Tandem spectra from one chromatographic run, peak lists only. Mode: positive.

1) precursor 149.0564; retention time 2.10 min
MAJOR (above 30% of base peak) | 149.0602
MODERATE (5-30%) | 97.0060; 104.9262; 105.0322; 121.0278; 139.9824
MINOR (below 5%) | 104.0085

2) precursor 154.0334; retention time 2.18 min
MAJOR (above 30% of base peak) | 154.0341
MODERATE (5-30%) | 86.9527; 97.9923; 108.0551; 119.0203; 128.0518; 132.0410; 133.0501; 134.0137; 141.9569; 146.0588; 152.0255

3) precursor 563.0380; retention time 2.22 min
MAJOR (above 30% of base peak) | 293.0134
MODERATE (5-30%) | 156.0128; 157.0154; 236.1086; 284.0450; 292.1228; 294.0185; 302.1043; 311.0288; 325.1340; 331.2167; 363.0143; 368.9875; 493.1349

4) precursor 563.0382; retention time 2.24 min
MAJOR (above 30% of base peak) | 293.0148
MODERATE (5-30%) | 203.0408; 271.0238; 294.0131; 295.0108; 313.2052; 316.0268; 331.1678; 371.0691
MINOR (below 5%) | 107.0639; 303.1185; 309.0690; 369.2003; 438.0762

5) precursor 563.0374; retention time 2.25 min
MAJOR (above 30% of base peak) | 293.0119
MODERATE (5-30%) | 271.0273; 292.9771; 294.0175; 295.0094; 311.0225; 329.7510; 345.0015
MINOR (below 5%) | 200.9160; 275.1341; 295.1159; 311.0532; 498.0547; 554.4853

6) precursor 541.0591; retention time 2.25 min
MAJOR (above 30% of base peak) | 156.0123; 271.0304
MODERATE (5-30%) | 116.0283; 157.0178; 272.0382; 273.0277; 315.0826; 331.2123; 345.0038; 455.1153
MINOR (below 5%) | 242.0792; 293.0206; 452.2292; 500.0277

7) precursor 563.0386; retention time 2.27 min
MAJOR (above 30% of base peak) | 293.0133
MODERATE (5-30%) | 86.0970; 187.1015; 209.8690; 212.1172; 220.0183; 266.0424; 294.0124; 295.0070; 397.1254; 440.0308; 462.2338; 515.6649; 561.2795

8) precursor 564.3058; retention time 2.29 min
MAJOR (above 30% of base peak) | 187.1064; 350.1750; 564.3108
MODERATE (5-30%) | 136.0759; 177.0170; 187.1446; 188.1082; 216.1371; 246.0724; 285.0969; 293.0099; 337.1043; 378.1950; 417.6681

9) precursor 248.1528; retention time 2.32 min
MAJOR (above 30% of base peak) | 225.0909; 248.1536
MODERATE (5-30%) | 107.0489; 112.1117; 120.0554; 155.1167; 207.0816; 226.0950; 229.2031
MINOR (below 5%) | 119.0485; 129.1395; 156.1217; 210.0661; 240.1445

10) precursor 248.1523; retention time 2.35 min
MAJOR (above 30% of base peak) | 225.0913; 229.2030; 248.1519
MODERATE (5-30%) | 112.1115; 119.0480; 120.0564; 129.1369; 155.1182; 210.0651; 212.1740; 226.0933; 227.1499; 230.2068
MINOR (below 5%) | 240.1402

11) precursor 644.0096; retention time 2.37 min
MAJOR (above 30% of base peak) | 644.0116
MODERATE (5-30%) | 108.0551; 180.0991; 452.0361; 495.3012; 496.2964; 602.9388; 640.9954; 641.5031; 642.0110
MINOR (below 5%) | 210.9019; 445.2364; 456.0042; 478.0454

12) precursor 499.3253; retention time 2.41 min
MAJOR (above 30% of base peak) | 496.2988; 497.3009; 499.3261
MODERATE (5-30%) | 155.1181; 206.1164; 225.0913; 226.0950; 422.2120; 467.2719; 479.2685
MINOR (below 5%) | 129.1362; 227.0980; 425.2403; 468.2798

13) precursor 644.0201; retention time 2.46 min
MAJOR (above 30% of base peak) | 644.0120
MODERATE (5-30%) | 602.0197; 641.0003; 641.4967
MINOR (below 5%) | 86.0951; 213.1242; 286.0728; 345.0325; 368.1137; 477.9905; 487.5417; 522.0367; 582.0113; 622.0257

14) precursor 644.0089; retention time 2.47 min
MAJOR (above 30% of base peak) | 644.0131
MODERATE (5-30%) | 90.9773; 232.0005; 234.0282; 252.0842; 334.1578; 369.1076; 411.1454; 455.9857; 499.5227; 578.7921; 602.0189; 640.9950; 641.5024

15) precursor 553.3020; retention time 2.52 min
MAJOR (above 30% of base peak) | 553.3057
MODERATE (5-30%) | 100.0735; 159.0747; 235.0819; 239.0297; 297.0226; 320.1233; 382.9850; 435.1826; 436.1020; 438.2051; 454.2393; 472.2664; 473.2790

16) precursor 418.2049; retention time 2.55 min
MAJOR (above 30% of base peak) | 123.0434; 236.1272; 253.1547; 418.2033
MODERATE (5-30%) | 165.0542; 237.1320; 254.1583
MINOR (below 5%) | 399.1829; 416.1830

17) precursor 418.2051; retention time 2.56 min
MAJOR (above 30% of base peak) | 123.0438; 236.1290; 253.1536; 418.2026
MODERATE (5-30%) | 137.0602; 165.0545; 166.0575; 235.1527; 237.1299; 254.1601
MINOR (below 5%) | 201.1216; 214.8286; 253.0872; 387.0860

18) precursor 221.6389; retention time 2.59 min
MAJOR (above 30% of base peak) | 107.0482; 206.1183
MODERATE (5-30%) | 108.0525; 121.0648; 207.1181
MINOR (below 5%) | 100.0751; 149.0612

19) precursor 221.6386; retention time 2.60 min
MAJOR (above 30% of base peak) | 107.0486; 206.1176
MODERATE (5-30%) | 108.0525; 121.0661; 207.1208
MINOR (below 5%) | 149.0619

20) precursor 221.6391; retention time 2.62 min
MAJOR (above 30% of base peak) | 107.0484; 206.1183
MODERATE (5-30%) | 108.0516; 121.0638; 149.0573; 207.1156

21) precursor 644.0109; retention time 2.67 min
MAJOR (above 30% of base peak) | 641.0044; 644.0150
MODERATE (5-30%) | 221.0786; 223.0498; 302.1371; 337.0986; 343.0615; 381.2024; 457.7758; 503.2428; 602.0305; 603.0319; 615.1265; 642.2731

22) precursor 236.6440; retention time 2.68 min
MAJOR (above 30% of base peak) | 107.0479; 137.0588
MODERATE (5-30%) | 93.0724; 100.0767; 108.0542; 121.0590; 138.0617; 154.0434; 154.0987; 185.0780; 206.1168; 213.9201; 223.1430; 229.0393

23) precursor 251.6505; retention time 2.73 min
MAJOR (above 30% of base peak) | 137.0600
MODERATE (5-30%) | 119.0340; 119.0524; 125.0742; 136.0763; 138.0669; 175.0010; 210.1184; 215.0252; 219.0171; 236.1307; 238.1279
MINOR (below 5%) | 211.9157; 230.0432

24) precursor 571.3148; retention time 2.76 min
MAJOR (above 30% of base peak) | 206.1167; 569.3159; 571.3094
MODERATE (5-30%) | 129.1000; 174.8811; 202.1125; 210.8100; 270.9368; 277.1972; 323.1247; 342.2187; 360.1580; 442.2681; 487.5425

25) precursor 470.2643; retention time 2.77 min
MAJOR (above 30% of base peak) | 177.0531; 183.1113; 206.1198; 236.1333; 243.1369; 294.2139; 339.1673; 470.2600
MODERATE (5-30%) | 86.0970; 101.0689; 145.0285; 277.1964; 324.2346; 467.2452

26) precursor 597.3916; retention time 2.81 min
MAJOR (above 30% of base peak) | 597.3978
MODERATE (5-30%) | 84.0794; 100.1118; 357.2080
MINOR (below 5%) | 127.0349; 195.1549; 213.1975; 224.1940; 229.1585; 241.1940; 310.2332; 358.0095; 358.2114; 470.3087

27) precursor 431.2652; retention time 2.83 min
MAJOR (above 30% of base peak) | 253.1521; 431.2632
MODERATE (5-30%) | 120.0811; 123.0433; 124.0470; 137.0618; 195.1115; 236.1280; 237.1332; 250.1404; 254.1586; 267.1677; 307.1888; 308.1942

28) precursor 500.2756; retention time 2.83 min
MAJOR (above 30% of base peak) | 177.0538; 236.1287; 324.2264; 500.2689
MODERATE (5-30%) | 86.0993; 130.0713; 136.0813; 137.0594; 140.0675; 145.0257; 179.0780; 238.1413; 482.1099; 483.2142

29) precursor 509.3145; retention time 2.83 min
MAJOR (above 30% of base peak) | 509.3118
MODERATE (5-30%) | 124.0766; 128.1091; 130.0708; 173.0499; 199.1144; 206.1176; 215.1438; 263.0715; 320.0676; 453.2072; 456.6634; 465.9091; 466.1051

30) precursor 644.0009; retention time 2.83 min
MAJOR (above 30% of base peak) | 644.0075
MODERATE (5-30%) | 256.0625; 285.0669; 300.2140; 301.1465; 379.1799; 400.0244; 513.7672; 522.0146; 582.0375; 602.0288; 610.3765; 641.0104; 641.5049

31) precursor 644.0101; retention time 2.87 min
MAJOR (above 30% of base peak) | 644.0098
MODERATE (5-30%) | 428.2466; 585.2144; 602.0242; 636.1969; 641.0042; 642.0108
MINOR (below 5%) | 243.9393; 329.0208; 331.9477; 447.1518; 574.5687; 619.3363; 641.5007

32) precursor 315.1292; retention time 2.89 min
MAJOR (above 30% of base peak) | 149.0592
MODERATE (5-30%) | 83.0892; 105.0307; 139.1511; 150.0644; 201.0978; 268.2719; 298.1154; 304.1848; 315.1294
MINOR (below 5%) | 86.0986; 207.0237; 223.1507; 258.0565

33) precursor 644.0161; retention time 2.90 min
MAJOR (above 30% of base peak) | 644.0079
MODERATE (5-30%) | 177.0531; 250.1228; 274.8681; 285.0993; 307.9943; 384.4531; 451.0893; 508.1188; 599.2524; 602.0164; 641.0208; 641.2673; 641.5024

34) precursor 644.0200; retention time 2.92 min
MAJOR (above 30% of base peak) | 644.0120
MODERATE (5-30%) | 602.0240; 641.0071
MINOR (below 5%) | 163.0715; 199.1786; 207.0625; 210.1139; 257.0746; 315.1441; 381.0384; 506.0198; 524.2082; 595.5912; 641.5035

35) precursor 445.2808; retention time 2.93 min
MAJOR (above 30% of base peak) | 321.2011; 445.2802
MODERATE (5-30%) | 86.0970; 126.0908; 205.0098; 213.1666; 221.1318; 240.1126; 243.8001; 276.2007; 298.1118; 313.1101; 341.1847; 424.4555

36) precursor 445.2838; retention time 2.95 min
MAJOR (above 30% of base peak) | 445.2830
MODERATE (5-30%) | 166.0877; 194.1215; 220.0524; 231.1587; 263.1426; 320.1991; 321.1831; 321.2137; 322.2047; 331.0495; 361.0576; 367.2134; 402.2791

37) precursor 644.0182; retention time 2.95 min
MAJOR (above 30% of base peak) | 644.0091
MODERATE (5-30%) | 228.1345; 256.0685; 357.0207; 474.2067; 492.1141; 511.0589; 519.2351; 597.9714; 602.0300; 603.0198; 622.0305; 640.9998; 641.5001

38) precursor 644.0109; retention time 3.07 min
MAJOR (above 30% of base peak) | 644.0140
MODERATE (5-30%) | 164.0683; 191.0633; 197.0550; 278.1315; 318.1401; 322.2065; 475.7897; 502.2394; 582.5583; 602.0289; 610.1814; 641.0077; 642.2544

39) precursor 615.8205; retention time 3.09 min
MAJOR (above 30% of base peak) | 225.9285; 229.1545; 241.9446; 243.9411; 244.9238; 245.9362; 246.9208; 247.9312; 254.9249; 267.9430; 331.9525; 393.9668; 540.0059
MODERATE (5-30%) | 289.9428

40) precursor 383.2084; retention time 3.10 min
MAJOR (above 30% of base peak) | 259.1314; 260.1278; 383.2031
MODERATE (5-30%) | 159.0068; 179.0590; 186.1029; 187.1006; 200.1219; 201.1123; 214.1261; 242.0929; 258.1257; 261.1291; 293.1338

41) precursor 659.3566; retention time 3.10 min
MAJOR (above 30% of base peak) | 120.0815; 129.0997; 229.1536; 244.1028; 307.2042; 343.1576; 375.1759; 381.1721; 422.7259; 485.0568; 537.3222; 562.2321; 602.0172; 641.0134

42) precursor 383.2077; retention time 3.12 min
MAJOR (above 30% of base peak) | 259.1310; 260.1264; 383.2057
MODERATE (5-30%) | 183.0925; 198.1046; 331.2111
MINOR (below 5%) | 255.0056; 258.1229; 261.1332; 271.9298; 304.0540; 313.2007; 367.0954; 370.0139

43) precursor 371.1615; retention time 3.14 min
MAJOR (above 30% of base peak) | 247.9285; 349.0049; 371.1615
MODERATE (5-30%) | 123.0667; 136.9362; 228.9085; 243.9431; 245.9364; 250.1376; 250.9773; 258.1266; 338.9974; 358.0047; 369.2986

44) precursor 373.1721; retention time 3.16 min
MAJOR (above 30% of base peak) | 373.1746
MODERATE (5-30%) | 149.0560; 155.0055; 204.0632; 206.0443; 235.0833; 267.9428; 297.9880; 328.9992; 339.0020; 348.0046; 349.0059; 349.2226; 371.1501

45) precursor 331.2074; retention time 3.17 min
MAJOR (above 30% of base peak) | 331.2110
MODERATE (5-30%) | 149.0587; 329.1953
MINOR (below 5%) | 105.0355; 173.1207; 259.1688; 271.1613; 273.8217; 275.1932; 276.8322; 290.1501; 314.1495; 315.7095; 317.1890

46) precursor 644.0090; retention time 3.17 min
MAJOR (above 30% of base peak) | 644.0092
MODERATE (5-30%) | 131.0291; 187.0881; 229.1524; 264.1107; 315.1040; 337.1005; 444.9490; 575.0453; 602.0378; 622.0308; 641.0147; 641.5072; 642.4216

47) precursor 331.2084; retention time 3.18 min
MAJOR (above 30% of base peak) | 331.2078
MODERATE (5-30%) | 149.0598
MINOR (below 5%) | 89.0970; 105.0322; 107.0469; 148.0451; 150.0642; 153.1374; 244.1383; 259.1361; 279.0925; 280.7942; 311.2622; 329.1953

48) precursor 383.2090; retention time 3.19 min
MAJOR (above 30% of base peak) | 259.1310; 383.2074
MODERATE (5-30%) | 183.0931; 184.0918; 186.1015; 244.1106; 258.1234; 259.1053; 260.1294; 261.1303; 286.7854; 332.2130; 381.1237
MINOR (below 5%) | 360.2540

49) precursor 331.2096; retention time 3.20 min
MAJOR (above 30% of base peak) | 149.0596; 331.2093
MODERATE (5-30%) | 105.0332; 155.1407; 171.1217; 183.1260; 207.1160; 255.1117; 277.0951; 296.2473; 329.1900
MINOR (below 5%) | 123.0522; 167.0738; 183.0910

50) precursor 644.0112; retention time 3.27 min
MAJOR (above 30% of base peak) | 644.0060
MODERATE (5-30%) | 143.1183; 179.0823; 205.0969; 287.9525; 358.9230; 370.0905; 413.2300; 470.0450; 502.0098; 602.0200; 640.9865; 641.2388; 641.4975

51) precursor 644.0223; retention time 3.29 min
MAJOR (above 30% of base peak) | 213.9722; 267.9229; 408.1414; 435.2936; 538.1539; 602.0217; 641.0134
MODERATE (5-30%) | 86.0938; 110.0944; 224.0971; 229.1603; 333.1666; 423.2906; 540.2906

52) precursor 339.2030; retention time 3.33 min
MAJOR (above 30% of base peak) | 337.1050; 339.2043
MODERATE (5-30%) | 124.0748; 125.0849; 166.0827; 330.2025
MINOR (below 5%) | 331.1925

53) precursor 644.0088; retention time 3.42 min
MAJOR (above 30% of base peak) | 644.0124
MODERATE (5-30%) | 226.9669; 406.2245; 455.9748; 538.0065; 540.0155; 571.3056; 578.0251; 602.0267; 603.0201; 622.0321; 641.0023; 641.4990
MINOR (below 5%) | 204.0854

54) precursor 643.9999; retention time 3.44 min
MAJOR (above 30% of base peak) | 120.0808; 237.1032; 287.9407; 549.2016; 582.0151; 602.0199; 641.0132; 641.4894
MODERATE (5-30%) | 215.1462; 322.0570; 336.8741; 551.1871; 641.3795; 642.0367

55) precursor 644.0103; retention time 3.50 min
MAJOR (above 30% of base peak) | 644.0087
MODERATE (5-30%) | 202.9596; 232.0520; 251.0961; 253.1002; 257.1674; 272.9336; 540.0131; 602.0240; 624.3563; 640.9965; 641.0358; 641.3777; 641.4998

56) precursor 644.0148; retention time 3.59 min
MAJOR (above 30% of base peak) | 642.3123; 644.0121
MODERATE (5-30%) | 88.8941; 93.8671; 250.8608; 356.1681; 498.0068; 507.3780; 561.9935; 602.0320; 640.9481; 640.9864; 641.0146; 641.5278

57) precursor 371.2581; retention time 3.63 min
MAJOR (above 30% of base peak) | 337.9955; 350.7052; 353.2436; 371.2545
MODERATE (5-30%) | 126.1449; 145.1036; 149.0539; 157.1015; 169.0999; 215.9190; 247.1739; 251.9235; 328.0005; 338.9966

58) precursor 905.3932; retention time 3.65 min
MAJOR (above 30% of base peak) | 905.3955
MODERATE (5-30%) | 376.1191; 597.2184; 890.3806
MINOR (below 5%) | 158.0425; 325.0990; 369.1322; 531.3273; 539.6143; 611.2307; 697.0537; 809.9664; 849.2652; 876.3500

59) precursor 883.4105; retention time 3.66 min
MAJOR (above 30% of base peak) | 323.0923; 439.1873; 618.2532; 883.4091
MODERATE (5-30%) | 137.0556; 138.0620; 257.0626; 291.0656; 315.1311; 323.0608; 324.0953; 590.2515; 617.2492; 619.2416

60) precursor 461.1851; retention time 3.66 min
MAJOR (above 30% of base peak) | 461.1833
MODERATE (5-30%) | 80.9518; 137.0634; 144.0645; 155.0094; 157.0941; 181.0880; 272.1194; 281.0338; 292.0720; 351.0503; 368.1166; 370.0996; 453.7299

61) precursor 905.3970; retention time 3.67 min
MAJOR (above 30% of base peak) | 905.3969
MODERATE (5-30%) | 283.1196; 309.1954; 428.9959; 546.2031; 591.3232; 611.2355; 807.3342; 846.5416; 874.7657; 887.8624; 890.3458; 903.3881; 903.7480

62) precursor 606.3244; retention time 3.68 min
MAJOR (above 30% of base peak) | 317.1499; 358.1764; 606.3296
MODERATE (5-30%) | 120.0818; 162.0390; 166.0822; 197.0663; 271.1565; 291.0837; 301.1712; 346.0942; 359.1773; 465.2177; 482.2443

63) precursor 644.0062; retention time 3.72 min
MAJOR (above 30% of base peak) | 644.0109
MODERATE (5-30%) | 193.0182; 290.1054; 338.9389; 385.1282; 387.2898; 390.1373; 446.6597; 462.3062; 502.9991; 551.5205; 641.0089; 641.9893; 642.2978

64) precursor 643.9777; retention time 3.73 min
MAJOR (above 30% of base peak) | 124.0687; 140.0482; 205.0595; 329.1470; 333.9892; 507.2689; 588.7020; 602.0148; 622.0282; 622.4488; 640.9947; 641.5152; 641.7238; 642.0413

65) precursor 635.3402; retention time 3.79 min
MAJOR (above 30% of base peak) | 387.1951; 589.2919; 635.3372
MODERATE (5-30%) | 226.1180; 333.1838; 351.0847; 358.1556; 388.1949; 406.2103; 464.2180; 465.2261; 511.2628; 512.2684; 612.9223

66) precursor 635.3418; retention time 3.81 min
MAJOR (above 30% of base peak) | 299.1333; 387.1936; 464.2170; 589.3013; 635.3425
MODERATE (5-30%) | 226.1075; 346.1953; 358.1529; 359.1508; 388.1979; 465.2164; 466.2345; 512.2761; 590.3005

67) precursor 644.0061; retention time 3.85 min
MAJOR (above 30% of base peak) | 644.0096
MODERATE (5-30%) | 147.0416; 225.9675; 271.9219; 290.9240; 364.2042; 430.1757; 500.2197; 526.9070; 576.8925; 602.0243; 622.0280; 641.0023; 641.5321

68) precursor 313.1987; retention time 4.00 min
MAJOR (above 30% of base peak) | 149.0585; 313.1968
MODERATE (5-30%) | 82.0274; 97.0986; 103.0763; 105.0351; 118.9611; 119.0847; 125.0810; 127.1090; 179.0605; 259.2093; 271.1560; 289.0611

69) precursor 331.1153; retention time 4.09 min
MAJOR (above 30% of base peak) | 149.0595; 331.1188
MODERATE (5-30%) | 140.0822; 165.0531; 204.9924; 227.1040; 232.1093; 238.0662; 239.1266; 261.1472; 299.1290; 320.1903; 323.1140; 329.1952

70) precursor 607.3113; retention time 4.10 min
MAJOR (above 30% of base peak) | 166.0858; 291.1703; 607.3188
MODERATE (5-30%) | 148.0743; 273.1648; 275.1361; 292.1663; 299.1378; 340.1474; 357.1382; 480.2199; 481.2202; 587.2880; 605.3164

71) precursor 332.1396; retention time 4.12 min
MAJOR (above 30% of base peak) | 149.0588
MODERATE (5-30%) | 149.1272; 151.0945; 156.0831; 163.1454; 185.1079; 213.0065; 220.0220; 291.9703; 293.2015; 299.0392; 314.2663; 323.1323; 325.3708

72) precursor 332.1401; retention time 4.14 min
MAJOR (above 30% of base peak) | 149.0589
MODERATE (5-30%) | 124.0784; 134.0942; 135.0852; 198.0786; 204.1781; 218.0188; 234.1024; 239.0967; 240.0555; 297.2386; 327.0828; 329.1104; 330.3222

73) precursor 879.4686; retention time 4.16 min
MAJOR (above 30% of base peak) | 177.0532; 507.2346; 631.3133; 879.4604
MODERATE (5-30%) | 390.2186; 399.1144; 434.2029; 439.1830; 448.2205; 506.2285; 508.2392; 632.3127; 633.3123; 876.3592

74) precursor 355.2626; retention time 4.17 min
MAJOR (above 30% of base peak) | 91.0573; 121.1001; 133.0665; 143.0854; 148.0799; 159.1147; 175.1484; 177.1549; 255.1891; 296.2027; 308.9689; 335.2112; 337.2414; 353.0842

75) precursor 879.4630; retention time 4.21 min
MAJOR (above 30% of base peak) | 508.2430; 631.3121; 879.4681
MODERATE (5-30%) | 343.1714; 354.2662; 375.1936; 434.2069; 506.2315; 507.2389; 509.2432; 632.3189; 633.3217; 757.3411; 877.4815

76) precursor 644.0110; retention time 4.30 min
MAJOR (above 30% of base peak) | 644.0085
MODERATE (5-30%) | 133.0417; 147.0441; 294.9620; 319.1610; 422.2004; 448.9970; 467.0658; 562.4260; 579.2181; 602.0162; 623.3368; 640.9933; 641.5004

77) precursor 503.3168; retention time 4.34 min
MAJOR (above 30% of base peak) | 503.3192
MODERATE (5-30%) | 126.0252; 175.1379; 189.0512; 199.0551; 219.0558; 228.9159; 272.1835; 322.1947; 332.1704; 423.1819; 463.7283; 477.1635; 483.4905

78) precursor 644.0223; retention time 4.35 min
MAJOR (above 30% of base peak) | 644.0139
MODERATE (5-30%) | 86.0885; 107.0553; 137.0589; 186.9633; 282.1530; 302.1603; 325.1135; 335.1748; 345.0879; 375.0491; 559.4565; 582.0121; 619.0610

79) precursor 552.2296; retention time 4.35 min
MAJOR (above 30% of base peak) | 413.2383; 511.2033; 529.2155; 530.2183
MODERATE (5-30%) | 188.1107; 313.1053; 337.0998; 395.2239; 414.2401; 417.1262; 431.2486; 493.1944; 512.2172; 549.2207

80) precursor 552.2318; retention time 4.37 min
MAJOR (above 30% of base peak) | 395.2335; 413.2344; 414.2425; 431.2479; 511.2077; 529.2149
MODERATE (5-30%) | 175.1423; 449.2480; 493.1958; 512.1863; 529.1575; 530.1738; 530.2083; 531.2329

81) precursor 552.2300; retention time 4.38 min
MAJOR (above 30% of base peak) | 395.2254; 413.2397; 431.2455; 493.1945; 529.2173; 530.2215
MODERATE (5-30%) | 175.1490; 396.2202; 414.2385; 494.2031; 511.2057; 512.1943; 529.1632; 552.2253

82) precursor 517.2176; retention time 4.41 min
MAJOR (above 30% of base peak) | 142.9374; 517.2202
MODERATE (5-30%) | 124.0759; 140.0760; 160.9475; 162.1198; 163.1153; 241.1896; 357.2753; 381.3096; 382.6593; 499.3419; 514.3910; 515.4127

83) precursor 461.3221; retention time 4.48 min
MAJOR (above 30% of base peak) | 461.3272
MODERATE (5-30%) | 131.9724; 158.9291; 160.1231; 169.1089; 208.0533; 289.1671; 293.2118; 303.1735; 327.1334; 332.0515; 375.6699; 397.2009; 410.3174

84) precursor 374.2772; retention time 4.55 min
MAJOR (above 30% of base peak) | 355.2635; 356.2662
MODERATE (5-30%) | 145.1008; 159.1168; 199.1484; 213.1638; 239.1795; 245.1535; 254.2027; 337.2531; 374.2761
MINOR (below 5%) | 185.1320; 227.1798; 273.1843

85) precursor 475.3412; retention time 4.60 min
MAJOR (above 30% of base peak) | 475.3351
MODERATE (5-30%) | 242.1352; 351.1941
MINOR (below 5%) | 131.9056; 355.2531; 358.2857; 419.2595; 420.7588; 431.2746; 432.1091; 448.1757; 458.1496; 472.8160; 473.3494

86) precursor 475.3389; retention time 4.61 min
MAJOR (above 30% of base peak) | 475.3365
MODERATE (5-30%) | 101.0614; 137.1324; 144.0864; 163.1493; 266.0886; 296.1071; 302.0472; 310.1526; 345.2385; 416.1902; 431.1723; 431.2788; 473.2921

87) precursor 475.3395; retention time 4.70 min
MAJOR (above 30% of base peak) | 475.3374
MODERATE (5-30%) | 86.0956; 130.0464; 149.1304; 162.0560; 165.1291; 202.1046; 292.9237; 309.2537; 342.9611; 399.3233; 420.3122; 440.8613; 456.3950

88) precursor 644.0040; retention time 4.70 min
MAJOR (above 30% of base peak) | 644.0062
MODERATE (5-30%) | 140.0718; 160.8991; 162.9442; 221.1406; 361.0171; 375.9445; 485.3415; 558.9471; 562.0106; 592.2740; 619.3093; 622.0150; 628.2138

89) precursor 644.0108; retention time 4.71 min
MAJOR (above 30% of base peak) | 644.0082
MODERATE (5-30%) | 138.0629; 148.0781; 164.0909; 166.0785; 195.0998; 293.2152; 308.0126; 537.2081; 561.9645; 582.1732; 591.6609; 627.2499; 642.4097

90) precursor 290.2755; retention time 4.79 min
MAJOR (above 30% of base peak) | 118.0882; 242.2469
MODERATE (5-30%) | 90.9756; 148.0471; 152.8949; 169.1021; 170.1057; 202.0108; 216.0015; 243.0121; 247.1326; 249.0478; 274.1028; 278.1296

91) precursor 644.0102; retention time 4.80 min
MAJOR (above 30% of base peak) | 644.0088
MODERATE (5-30%) | 161.1297; 192.0289; 205.9554; 239.0884; 284.9719; 302.7078; 330.1734; 339.1369; 398.0951; 443.1402; 485.9893; 560.1393; 587.5721

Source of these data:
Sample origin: Homo sapiens
MS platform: impact
This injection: time: day 18; method: C18 reverse phase, ESI positive, Maxis Impact HD; extract: ethanol-water (9:1); material: feces; clinical group: healthy
Title: Malawi Legume Study
MassIVE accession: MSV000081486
